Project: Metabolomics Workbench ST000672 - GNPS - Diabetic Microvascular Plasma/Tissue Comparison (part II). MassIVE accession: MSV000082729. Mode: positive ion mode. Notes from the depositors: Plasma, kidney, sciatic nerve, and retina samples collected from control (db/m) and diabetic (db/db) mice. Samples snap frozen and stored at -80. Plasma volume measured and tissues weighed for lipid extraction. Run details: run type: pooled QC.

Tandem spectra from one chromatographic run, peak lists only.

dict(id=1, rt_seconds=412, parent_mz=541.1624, Mz=np.array([282.0511, 283.0491, 284.0498, 285.0470, 286.0472, 419.0330, 420.0325, 508.1042, 524.1353, 541.1617]), int=np.array([15, 32, 40, 23, 15, 8, 17, 40, 33, 100]))

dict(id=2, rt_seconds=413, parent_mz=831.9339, Mz=np.array([184.0729, 185.0753, 580.9539, 649.5150, 744.5929, 773.5119, 786.6069, 810.6016, 811.6022, 812.6039]), int=np.array([42, 5, 2, 8, 4, 3, 4, 83, 100, 34]))

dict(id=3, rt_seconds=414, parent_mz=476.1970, Mz=np.array([147.0643, 207.0323, 221.0833, 281.0486, 295.1010, 355.0689, 369.1212, 443.1549, 459.1744, 476.1992]), int=np.array([34, 56, 100, 61, 61, 12, 98, 9, 45, 84]))

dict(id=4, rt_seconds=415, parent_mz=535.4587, Mz=np.array([147.0636, 264.2683, 265.0236, 265.2721, 281.0522, 326.9663, 341.0188, 415.0359, 503.1074, 519.1367]), int=np.array([12, 39, 15, 26, 100, 16, 21, 33, 81, 65]))

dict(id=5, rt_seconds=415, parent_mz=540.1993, Mz=np.array([281.0500, 282.0515, 283.0485, 284.0494, 285.0468, 328.9624, 330.9614, 419.0315, 507.1038, 523.1347]), int=np.array([27, 28, 100, 37, 53, 19, 14, 44, 76, 66]))

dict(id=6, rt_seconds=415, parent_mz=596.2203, Mz=np.array([266.9982, 312.9889, 326.9633, 326.9916, 401.0189, 432.9930, 475.0807, 489.0589, 579.1945, 596.2243]), int=np.array([18, 28, 65, 18, 100, 19, 21, 17, 26, 48]))

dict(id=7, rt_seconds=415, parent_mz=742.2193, Mz=np.array([184.0717, 252.9855, 255.0083, 268.9749, 446.9377, 460.9324, 460.9567, 506.9689, 520.9523, 742.2266]), int=np.array([67, 76, 25, 35, 26, 21, 39, 21, 100, 92]))

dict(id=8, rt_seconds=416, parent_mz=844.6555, Mz=np.array([184.0727, 786.5991, 844.6506]), int=np.array([13, 100, 21]))

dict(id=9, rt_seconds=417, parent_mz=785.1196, Mz=np.array([86.0960, 124.9979, 184.0731, 185.0761, 599.4993, 760.5737, 761.5850, 782.5551, 782.5916, 783.5658]), int=np.array([2, 3, 100, 10, 2, 5, 5, 6, 3, 6]))

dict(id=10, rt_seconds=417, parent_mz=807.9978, Mz=np.array([146.9825, 184.0725, 185.0762, 603.5313, 625.5155, 642.9650, 749.5094, 786.5995, 787.6046, 788.6093]), int=np.array([3, 44, 4, 8, 32, 2, 45, 72, 100, 44]))

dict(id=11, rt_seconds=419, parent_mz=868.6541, Mz=np.array([184.0721, 502.3270, 808.5749, 810.6006, 868.6522]), int=np.array([10, 2, 2, 100, 20]))

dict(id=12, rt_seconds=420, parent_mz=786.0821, Mz=np.array([86.0979, 125.0001, 184.0729, 184.9611, 185.1676, 502.3283, 506.3617, 524.3707, 603.5334, 784.0930]), int=np.array([3, 9, 100, 4, 2, 3, 3, 8, 3, 22]))
